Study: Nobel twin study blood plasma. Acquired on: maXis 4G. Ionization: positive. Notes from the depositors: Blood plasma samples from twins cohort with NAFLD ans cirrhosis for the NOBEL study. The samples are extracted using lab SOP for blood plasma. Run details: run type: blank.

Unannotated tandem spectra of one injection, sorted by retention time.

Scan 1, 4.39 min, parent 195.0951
{"MZ": [83.0214, 95.9678, 97.9878, 113.9633, 134.0493, 135.0016, 135.0434, 136.0465, 137.0456, 149.0954, 170.9849, 171.0101, 177.1306, 179.1264, 180.1135, 183.1490], "ab": [32, 15, 37, 22, 52, 28, 100, 23, 31, 18, 36, 24, 30, 11, 26, 41]}

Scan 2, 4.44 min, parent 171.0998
{"MZ": [83.0141, 109.1001, 111.0405, 111.0778, 120.9806, 128.0142, 128.9907, 132.8894, 155.0526, 157.0717, 165.0173, 171.0993], "ab": [11, 13, 9, 6, 11, 16, 11, 10, 9, 11, 14, 100]}

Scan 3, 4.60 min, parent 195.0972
{"MZ": [83.0228, 95.0177, 123.0425, 135.0453, 137.0563, 137.0964, 149.1270, 151.9705, 152.9541, 154.9984, 156.0117, 164.0692, 170.9705, 173.0654, 177.0749, 178.1236, 179.0327, 185.0424, 189.0953, 191.0289, 192.0295, 195.0943], "ab": [21, 20, 15, 40, 19, 18, 20, 16, 16, 18, 25, 18, 20, 18, 16, 19, 28, 30, 17, 22, 24, 100]}

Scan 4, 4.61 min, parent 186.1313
{"MZ": [75.0255, 77.0162, 84.9598, 89.0408, 93.0700, 99.0619, 102.0930, 102.9714, 113.0953, 127.0938, 145.0157, 145.1065, 154.0806, 162.9862, 163.1155, 164.0616, 164.0815, 167.9172, 181.1240, 181.9496, 182.1288, 186.1351], "ab": [13, 20, 36, 18, 18, 13, 15, 18, 13, 34, 12, 14, 27, 19, 100, 29, 16, 18, 26, 26, 18, 15]}

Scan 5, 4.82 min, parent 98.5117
{"MZ": [74.9778, 77.0126, 82.9977, 87.0047, 96.0108], "ab": [13, 5, 14, 100, 64]}

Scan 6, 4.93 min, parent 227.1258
{"MZ": [81.0699, 114.9230, 115.0369, 141.9498, 143.9989, 145.0173, 146.9604, 161.0091, 163.9436, 164.0630, 166.0556, 168.9966, 180.0110, 184.9658, 184.9835, 186.9627, 189.9861, 208.9683, 209.1571, 211.2095, 212.9497, 224.0355], "ab": [72, 70, 63, 77, 47, 61, 49, 47, 100, 84, 68, 65, 46, 49, 67, 56, 91, 63, 56, 70, 51, 61]}

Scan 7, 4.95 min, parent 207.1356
{"MZ": [87.0433, 143.9934, 144.9271, 146.1040, 156.0630, 156.8931, 163.1314, 164.1131, 165.1175, 166.9488, 167.0227, 171.0119, 178.9997, 182.0699, 182.1209, 207.1369], "ab": [14, 10, 14, 8, 12, 11, 10, 11, 11, 6, 11, 13, 6, 15, 9, 100]}

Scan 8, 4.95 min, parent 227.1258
{"MZ": [84.0438, 109.1021, 115.0350, 128.0190, 131.0048, 143.9971, 145.0184, 163.0275, 163.1180, 163.9423, 164.1201, 166.9160, 168.9777, 183.0306, 183.0739, 184.0336, 184.9927, 186.9494, 200.0901, 207.1164, 213.9469, 227.1259], "ab": [13, 12, 13, 9, 16, 12, 10, 11, 13, 11, 18, 13, 14, 17, 13, 12, 18, 23, 17, 14, 15, 100]}

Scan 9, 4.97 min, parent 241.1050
{"MZ": [109.1028, 125.0881, 134.9435, 141.9570, 143.0019, 151.1486, 159.9705, 176.9159, 184.9808, 189.0368, 196.1216, 197.0952, 205.0436, 219.0243, 220.9636, 241.1087], "ab": [8, 11, 7, 8, 5, 6, 7, 9, 10, 4, 9, 8, 6, 6, 8, 100]}

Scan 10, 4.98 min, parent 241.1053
{"MZ": [83.0842, 114.9492, 114.9693, 120.9825, 137.0638, 137.0736, 138.9886, 141.1308, 141.9591, 143.9262, 148.0531, 179.1452, 183.0963, 184.9397, 198.1024, 219.0228, 221.0541, 227.0247, 228.0411, 229.9888, 241.1050], "ab": [6, 7, 6, 4, 5, 8, 5, 5, 6, 7, 8, 9, 13, 8, 9, 9, 8, 5, 11, 5, 100]}

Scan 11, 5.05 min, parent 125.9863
{"MZ": [84.9593, 101.0191, 116.0035], "ab": [100, 19, 15]}

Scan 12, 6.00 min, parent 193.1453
{"MZ": [82.0657, 83.0219, 83.0724, 93.0713, 95.0740, 98.9868, 101.0784, 121.0943, 132.9353, 135.0472, 138.9084, 139.1348, 147.0103, 150.0159, 150.9374, 152.9720, 157.0767, 160.0624, 161.0188, 168.9444, 176.0633, 181.0112], "ab": [35, 15, 100, 7, 7, 7, 9, 9, 8, 24, 8, 9, 8, 7, 8, 9, 8, 9, 14, 23, 8, 7]}

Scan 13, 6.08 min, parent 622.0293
{"MZ": [169.9588, 225.9264, 227.9315, 228.9091, 232.9194, 245.9369, 248.9235, 267.9419, 269.9408, 274.9328, 289.9414, 290.9286, 332.9348, 351.9588, 393.9710, 455.9786, 475.9924, 477.9866, 540.0102, 541.0062, 558.0170, 622.0291], "ab": [2, 2, 3, 3, 2, 4, 3, 2, 2, 2, 3, 2, 2, 2, 3, 2, 2, 3, 12, 2, 3, 100]}

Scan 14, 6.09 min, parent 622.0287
{"MZ": [212.9138, 227.9283, 228.9107, 229.9180, 243.9405, 245.9350, 247.9372, 250.9123, 267.9398, 268.9907, 269.9344, 289.9428, 309.9528, 331.9543, 351.9575, 393.9713, 455.9856, 475.9963, 477.9900, 540.0012, 558.0212, 622.0294], "ab": [4, 2, 3, 2, 2, 5, 3, 3, 4, 2, 4, 4, 3, 3, 2, 5, 2, 3, 6, 11, 4, 100]}

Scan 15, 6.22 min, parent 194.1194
{"MZ": [82.0628, 83.0254, 97.9914, 107.0518, 111.0802, 118.9999, 119.0841, 121.1002, 132.9611, 135.0469, 137.1089, 150.0145, 151.9338, 152.8983, 152.9986, 166.8688, 174.9872, 175.0333, 175.9998, 191.0652, 192.1252, 194.1193], "ab": [11, 16, 12, 20, 11, 13, 11, 12, 9, 49, 7, 10, 11, 9, 10, 8, 13, 10, 9, 13, 11, 100]}

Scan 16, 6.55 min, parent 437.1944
{"MZ": [163.1513, 182.0360, 196.9490, 202.9557, 207.1173, 224.0903, 236.9391, 248.0758, 253.9098, 260.9121, 282.9984, 294.8725, 340.9804, 376.2127, 376.8648, 378.1917, 390.9921, 419.1183, 419.2493, 434.5134, 434.8414, 437.1971], "ab": [5, 6, 5, 5, 6, 6, 6, 8, 6, 6, 6, 6, 6, 5, 5, 5, 5, 5, 7, 5, 6, 100]}

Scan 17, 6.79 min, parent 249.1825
{"MZ": [80.9473, 84.9622, 87.0472, 100.9882, 109.1058, 115.0756, 125.0510, 130.9333, 148.0860, 159.9924, 177.0290, 192.9198, 229.9519], "ab": [100, 48, 56, 48, 88, 52, 62, 38, 46, 52, 52, 35, 31]}

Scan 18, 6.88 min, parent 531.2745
{"MZ": [83.0415, 107.0869, 111.0438, 118.0877, 119.0858, 120.0883, 133.0659, 135.0792, 243.1049, 263.1294, 307.1154, 397.2007, 415.2146, 531.2718], "ab": [3, 2, 3, 7, 100, 14, 9, 4, 2, 13, 3, 2, 2, 9]}

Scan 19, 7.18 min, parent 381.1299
{"MZ": [86.0989, 99.0426, 123.0424, 158.0390, 165.0524, 176.9032, 243.0570, 249.0995, 269.9696, 278.9296, 283.1560, 285.0661, 295.0757, 318.9975, 319.1984, 321.9644, 334.0021, 352.3755, 359.8570, 364.9946, 369.2025, 381.1281], "ab": [3, 5, 9, 3, 6, 4, 3, 6, 7, 6, 5, 6, 5, 4, 6, 6, 4, 5, 5, 5, 6, 100]}

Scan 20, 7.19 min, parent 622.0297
{"MZ": [204.9729, 212.9151, 227.9243, 229.9230, 232.9213, 243.9425, 245.9376, 246.9211, 267.9358, 269.9365, 287.9435, 289.9465, 309.9521, 331.9505, 351.9702, 393.9676, 413.9754, 415.9778, 455.9901, 476.0010, 540.0065, 622.0287], "ab": [1, 2, 2, 2, 1, 2, 3, 2, 1, 2, 2, 1, 2, 2, 2, 2, 2, 1, 3, 2, 11, 100]}

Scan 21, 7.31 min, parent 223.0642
{"MZ": [84.9403, 95.0863, 113.9617, 121.1000, 124.9881, 155.1216, 159.9713, 165.0105, 178.8576, 179.9762, 182.9449, 182.9861, 191.9985, 192.1429, 196.9825, 197.1292, 198.9577, 206.9719, 207.0342, 217.9785, 223.0646], "ab": [14, 17, 15, 10, 14, 17, 19, 14, 12, 18, 16, 20, 8, 10, 12, 16, 32, 17, 46, 19, 100]}

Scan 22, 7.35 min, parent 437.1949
{"MZ": [80.9477, 95.0502, 153.8903, 197.8945, 221.0933, 221.1584, 225.8191, 226.0132, 230.9114, 273.2563, 322.0298, 323.0457, 337.2054, 338.9968, 339.2304, 349.9711, 357.2143, 381.4532, 393.1056, 415.0177, 416.9778, 435.3102], "ab": [58, 65, 60, 65, 45, 65, 45, 53, 76, 56, 40, 42, 53, 50, 95, 53, 40, 100, 58, 42, 68, 52]}

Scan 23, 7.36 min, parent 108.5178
{"MZ": [77.0184, 85.0070, 87.0030, 87.0930, 90.9002, 96.0102, 97.0028, 97.9891, 98.0097, 99.9465], "ab": [6, 19, 100, 14, 13, 39, 20, 15, 19, 15]}

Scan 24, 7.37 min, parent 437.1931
{"MZ": [116.9868, 134.0658, 142.0928, 178.9921, 224.1036, 232.9203, 277.9961, 285.9780, 293.1388, 305.0085, 317.1447, 334.2603, 358.0316, 374.0499, 374.8455, 387.9365, 389.0205, 394.7354, 397.9317, 415.8562, 434.5109, 437.1947], "ab": [7, 7, 8, 9, 8, 8, 9, 7, 8, 7, 9, 9, 10, 7, 7, 9, 7, 8, 9, 7, 9, 100]}

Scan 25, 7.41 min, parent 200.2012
{"MZ": [83.0211, 88.0743, 113.9739, 129.0719, 130.1219, 156.9843, 168.0514, 175.0324, 177.9531, 188.1158, 192.0585, 200.1989], "ab": [11, 12, 19, 10, 9, 10, 10, 15, 12, 7, 5, 100]}

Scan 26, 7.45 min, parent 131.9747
{"MZ": [86.0959, 89.9638, 90.9013, 115.9654, 131.9708], "ab": [100, 9, 7, 7, 17]}

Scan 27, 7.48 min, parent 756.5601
{"MZ": [99.9881, 110.0715, 136.9181, 142.0635, 159.0869, 184.0727, 185.0728, 201.0946, 212.1434, 214.1107, 235.1465, 236.9402, 271.1095, 319.2237, 369.2043, 400.8170, 453.7006, 503.1167, 504.9628, 632.9774, 659.0487, 756.5558], "ab": [6, 12, 7, 5, 6, 100, 12, 6, 6, 6, 6, 7, 7, 7, 9, 7, 7, 6, 6, 6, 8, 26]}

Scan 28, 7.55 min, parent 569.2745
{"MZ": [80.0527, 213.0317, 242.8573, 252.8938, 253.1451, 264.8239, 290.9606, 293.1316, 310.8655, 333.7043, 371.2118, 381.1857, 477.5188, 480.0211, 527.1622, 530.1991, 530.9853, 537.0137, 548.7784, 566.7764, 567.2691, 569.2742], "ab": [7, 8, 8, 10, 10, 10, 8, 7, 7, 9, 8, 7, 7, 11, 8, 10, 9, 8, 7, 7, 14, 100]}

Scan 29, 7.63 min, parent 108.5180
{"MZ": [77.0001, 77.9834, 77.9986, 80.9997, 81.9996, 82.9959, 86.0060, 87.0045, 88.0058, 88.0219, 95.0125, 96.0093, 98.0172, 99.0132, 99.9457, 104.0350, 105.0135], "ab": [8, 4, 11, 4, 3, 14, 9, 100, 4, 4, 5, 46, 7, 6, 2, 4, 11]}

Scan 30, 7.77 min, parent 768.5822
{"MZ": [120.0815, 124.9961, 129.1049, 167.0859, 184.0742, 185.0859, 194.0775, 211.1174, 213.1040, 231.0468, 279.1266, 295.1158, 371.1709, 393.9297, 411.2729, 530.8160, 566.9978, 588.8622, 654.6519, 687.8727, 695.7859, 768.5782], "ab": [15, 6, 6, 6, 100, 11, 7, 8, 6, 6, 6, 6, 8, 6, 6, 6, 6, 6, 6, 6, 6, 12]}
